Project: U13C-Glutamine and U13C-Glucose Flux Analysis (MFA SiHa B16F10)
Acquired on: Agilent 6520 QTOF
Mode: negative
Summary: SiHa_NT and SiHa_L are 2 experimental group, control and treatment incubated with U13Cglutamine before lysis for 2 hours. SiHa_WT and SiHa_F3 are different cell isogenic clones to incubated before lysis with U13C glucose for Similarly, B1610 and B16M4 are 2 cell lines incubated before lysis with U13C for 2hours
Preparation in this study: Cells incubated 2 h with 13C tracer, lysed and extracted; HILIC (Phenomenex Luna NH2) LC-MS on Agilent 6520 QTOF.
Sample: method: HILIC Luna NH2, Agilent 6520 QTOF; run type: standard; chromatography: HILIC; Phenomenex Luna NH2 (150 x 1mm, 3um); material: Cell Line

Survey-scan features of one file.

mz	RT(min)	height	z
339.205	29.40	1.4e4	-
967.017	29.40	1.1e4	1
850.965	29.40	4.1e3	1
480.311	29.40	3.7e3	-
335.236	29.42	3.8e3	-
180.991	29.43	1.8e4	-
130.997	29.43	7.0e3	-
244.993	29.43	6.2e3	-
806.001	29.43	4.4e3	-
955.984	29.43	3.5e3	-
317.142	29.47	6.9e3	-
232.927	29.47	3.5e3	-
417.213	29.47	3.5e3	-
244.986	29.50	4.9e3	-
497.313	29.50	3.2e3	-
377.273	29.57	4.4e3	-
271.087	29.57	3.8e3	-
335.226	29.57	3.7e3	1
208.937	29.57	2.6e3	-
175.044	29.58	6.9e3	-
247.042	29.58	4.2e3	-
375.294	29.60	5.9e3	-
284.269	29.60	4.3e3	-
379.254	29.60	3.4e3	-
280.984	29.60	3.0e3	-
966.011	29.65	5.9e4	1
805.988	29.65	5.4e3	-
955.973	29.65	4.1e3	1
265.243	29.72	1.3e4	-
245.073	29.72	6.1e3	-
375.428	29.72	5.9e3	1
243.283	29.72	5.4e3	-
251.186	29.72	3.8e3	-
209.010	29.72	2.7e3	-
281.084	29.73	3.3e3	-
497.490	29.73	3.0e3	-
181.054	29.75	1.6e4	-
173.020	29.77	4.9e3	-
377.409	29.82	4.0e3	-
257.166	29.83	3.4e3	1
